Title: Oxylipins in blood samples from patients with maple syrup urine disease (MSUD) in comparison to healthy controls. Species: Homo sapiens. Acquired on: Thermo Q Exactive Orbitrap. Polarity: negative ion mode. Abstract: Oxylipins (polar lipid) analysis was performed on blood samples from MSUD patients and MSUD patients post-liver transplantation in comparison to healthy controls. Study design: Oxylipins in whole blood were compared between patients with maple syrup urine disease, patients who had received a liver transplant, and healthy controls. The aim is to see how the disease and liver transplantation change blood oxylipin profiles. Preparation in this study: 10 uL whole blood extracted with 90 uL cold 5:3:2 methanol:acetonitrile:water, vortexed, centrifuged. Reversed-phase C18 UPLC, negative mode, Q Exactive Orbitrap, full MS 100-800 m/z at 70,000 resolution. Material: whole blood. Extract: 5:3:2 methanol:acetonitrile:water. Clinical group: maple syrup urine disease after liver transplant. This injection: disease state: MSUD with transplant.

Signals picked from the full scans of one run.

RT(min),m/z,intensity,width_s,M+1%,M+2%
4.28,323.222,1.7e5,4,18,-
4.28,229.181,1.6e5,5,-,-
4.28,307.159,1.5e5,3,-,-
4.28,207.175,1.5e5,3,-,-
4.28,251.165,1.4e5,3,-,-
4.28,574.292,9.7e4,3,-,-
4.28,558.313,8.3e4,3,42,-
4.28,265.181,8.0e4,3,-,-
4.29,144.102,3.5e5,3,8,-
4.29,188.092,2.7e5,3,-,-
4.29,400.344,2.7e5,3,24,-
4.29,301.239,2.4e5,3,17,-
4.29,552.376,2.0e5,3,30,-
4.29,398.328,1.4e5,3,-,-
4.29,434.305,1.4e5,3,-,-
4.29,521.294,1.3e5,3,27,-
4.29,502.293,8.4e4,3,-,-
4.30,694.563,8.8e4,2,50,-
4.30,363.216,5.7e5,6,14,-
4.30,415.318,1.3e5,3,27,-
4.30,707.843,8.6e4,4,72,-
4.31,498.263,2.4e5,3,-,-
4.31,540.295,1.5e5,3,27,-
4.31,361.200,1.3e5,3,-,-
4.32,364.227,4.6e5,2,-,-
4.32,351.164,1.2e5,3,22,-
4.32,277.181,8.5e4,5,-,-
4.32,291.161,1.1e5,9,-,-
4.32,307.228,1.0e5,6,25,-
4.32,435.275,7.4e4,3,-,-
4.32,654.303,7.1e4,3,-,-
4.32,451.307,7.0e4,3,-,-
4.33,704.338,8.9e4,5,40,-
4.33,475.306,8.1e4,3,-,-
4.33,385.200,7.5e4,3,-,-
4.33,365.270,6.9e4,6,-,-
4.33,333.136,7.4e4,3,-,-
4.34,453.323,5.1e5,3,26,-
4.34,283.228,4.0e5,3,18,-
4.35,562.315,5.5e5,5,33,6
4.35,387.216,1.8e5,3,23,-
4.35,301.217,1.4e5,3,27,-
4.35,431.203,7.5e4,6,-,-
4.35,424.247,2.9e5,3,23,-
4.35,277.217,9.0e4,3,-,-
4.35,364.218,7.8e4,2,-,-
4.36,327.254,2.3e5,6,23,-
4.36,221.154,1.3e5,8,-,-
4.36,349.237,9.3e4,3,-,-
4.36,720.579,7.5e4,2,-,-
4.37,144.102,2.6e5,3,-,-
4.37,578.391,2.0e5,3,32,-
4.37,426.359,1.9e5,3,30,-
4.37,460.320,1.5e5,3,-,-
4.37,424.344,1.4e5,3,33,-
4.37,428.281,1.2e5,2,30,-
4.37,606.324,1.1e5,3,-,-
4.37,255.088,1.0e5,40,-,-
4.37,365.140,7.2e4,7,-,-
4.37,506.325,7.0e4,3,38,-
4.37,525.326,2.0e5,3,35,-
4.37,566.250,1.1e5,3,31,-
4.37,511.310,9.3e4,3,-,-
4.38,580.287,5.2e5,3,29,-
4.38,452.278,3.3e5,3,21,-
4.38,502.271,2.9e5,3,29,28
4.38,481.354,2.0e5,5,-,-
4.38,149.008,1.5e5,3,-,-
4.38,430.297,1.2e5,3,34,-
4.38,648.275,9.7e4,3,-,-
4.38,606.303,8.8e4,4,42,-
4.38,166.039,8.3e4,3,-,-
4.39,343.228,2.6e5,3,25,-
4.40,207.139,2.9e5,3,13,-
4.40,394.237,1.1e5,3,-,-
4.40,517.242,1.7e5,3,-,-
4.40,560.301,1.1e5,4,29,-
4.40,378.242,9.0e4,3,-,-
4.41,474.263,2.8e5,3,26,-
4.41,540.295,2.0e5,3,26,12
4.41,453.323,5.7e5,3,28,-
4.41,250.145,2.0e5,3,-,-
4.41,433.219,1.4e5,4,-,-
4.41,333.220,1.1e5,3,-,-
4.41,427.202,8.8e4,4,-,-
4.41,566.289,7.5e4,5,34,-
4.42,373.045,1.6e5,3,23,-
4.42,543.391,1.1e5,3,47,-
4.43,480.279,5.2e5,3,30,-
4.43,604.364,8.5e4,6,27,-
4.45,493.354,1.0e5,3,34,-
4.45,612.331,2.8e5,3,31,-
4.45,492.235,1.8e5,3,20,-
4.45,387.216,1.6e5,4,25,-
4.45,496.364,8.2e4,3,-,-
4.46,476.979,2.5e5,3,-,-
4.47,392.977,1.7e5,3,-,-
4.47,456.973,7.3e4,3,-,-
4.47,468.273,1.2e5,3,30,-
4.48,321.244,3.8e5,8,-,-
4.48,528.287,4.1e5,3,25,30
4.48,478.294,3.5e5,3,31,-
4.48,674.291,1.4e5,3,38,-
4.48,699.846,1.0e5,4,73,-
4.48,590.279,8.9e4,3,-,-
4.48,652.296,7.2e4,3,-,-
4.49,452.279,5.8e5,3,24,-
4.49,313.239,4.6e5,3,18,-
4.49,345.244,1.7e5,10,-,-
4.49,790.561,1.2e5,3,42,-
4.49,128.009,9.5e4,169,-,-
4.49,458.349,7.0e4,3,-,-
4.50,578.302,1.2e5,3,33,31
4.51,271.228,4.4e5,3,-,-
4.51,656.319,2.0e5,3,36,-
4.51,325.238,9.3e4,9,-,-
4.51,787.498,7.9e4,12,-,-
4.52,277.145,3.3e5,3,16,-
4.52,525.282,3.6e5,3,-,-
4.52,592.266,8.9e4,2,31,-
4.53,526.315,5.7e5,3,24,-
4.53,504.310,2.3e5,3,29,-
4.53,680.318,1.5e5,3,36,-
4.53,602.302,7.2e4,2,-,-
4.53,624.314,6.8e4,3,-,-
4.53,532.307,6.8e4,3,-,-
4.53,554.302,3.7e5,3,27,29
4.53,540.294,1.8e5,3,27,-
4.53,700.306,1.0e5,3,37,-
4.53,570.322,1.0e5,8,38,-
4.53,616.296,9.9e4,3,32,-
4.53,341.270,7.4e4,4,-,-
4.55,509.294,2.8e5,3,31,-
4.55,185.154,1.7e5,4,-,-
4.55,720.332,1.0e5,3,48,-
4.55,636.388,7.5e4,3,-,-
4.55,518.250,2.0e5,2,26,-
4.55,322.247,9.0e4,8,-,-
4.56,323.169,7.8e4,15,-,-
4.56,514.216,2.8e5,3,17,-
4.56,508.199,1.7e5,3,27,-
4.56,433.218,1.5e5,3,28,-
4.56,492.222,1.5e5,3,36,-
4.56,436.200,1.3e5,3,-,-
4.56,427.201,1.0e5,3,-,-
4.56,405.286,9.2e4,3,-,-
4.57,676.493,3.3e5,2,40,-
4.57,698.475,2.2e5,2,46,-
4.57,779.473,2.0e5,2,43,-
4.57,333.220,1.3e5,3,23,42
4.57,343.249,1.3e5,3,-,-
4.57,595.495,9.4e4,2,-,-
4.57,476.220,7.4e4,3,-,-
4.57,411.224,7.1e4,3,-,-
4.57,431.317,2.7e5,2,28,-
4.57,462.203,8.4e4,3,-,-
4.58,523.310,5.3e5,3,37,-
4.58,477.322,1.6e5,4,33,-
4.59,578.302,4.5e5,2,32,27
4.59,734.369,3.2e5,3,44,14
4.59,528.309,3.1e5,2,31,-
4.59,363.216,2.7e5,3,20,-
4.59,493.336,1.9e5,15,34,-
4.59,408.252,1.8e5,2,27,-
4.59,786.493,1.7e5,14,-,-
4.59,640.294,1.5e5,2,-,-
4.59,403.271,1.3e5,3,-,-
4.59,303.233,1.2e5,2,-,-
4.59,305.176,8.8e4,8,-,-
4.59,716.358,8.8e4,3,55,-
4.59,702.311,6.9e4,3,54,-
4.59,592.266,3.7e5,2,28,-
4.59,243.196,3.3e5,3,15,-
4.59,468.273,2.1e5,3,21,-
4.59,724.306,1.1e5,3,32,-
4.59,614.347,1.0e5,2,48,-
4.59,660.258,9.0e4,2,-,-
4.59,498.321,7.5e4,3,-,-
4.59,178.887,7.3e4,108,-,-
4.60,379.156,1.4e5,4,-,-
4.61,438.263,2.2e5,3,24,-
4.62,619.289,5.3e5,2,33,8
4.62,279.164,4.3e5,4,15,-
4.62,271.228,1.5e5,3,-,-
4.62,108.995,7.7e4,6,-,-
4.62,700.306,3.3e5,3,35,-
4.62,319.195,3.2e5,3,16,-
4.62,205.159,2.4e5,3,12,-
4.62,507.320,2.2e5,3,27,-
4.62,694.289,1.5e5,3,33,-
4.62,594.303,1.4e5,3,-,-
4.62,439.343,1.2e5,3,37,-
4.62,552.331,9.5e4,3,-,-
4.62,648.292,8.8e4,2,-,-
4.62,131.914,8.6e4,115,-,-
4.62,183.012,8.3e4,8,-,-
4.62,594.340,7.1e4,3,-,-
4.62,762.276,6.8e4,2,-,-
4.63,353.200,5.7e5,3,21,-
4.63,616.294,3.3e5,3,31,-
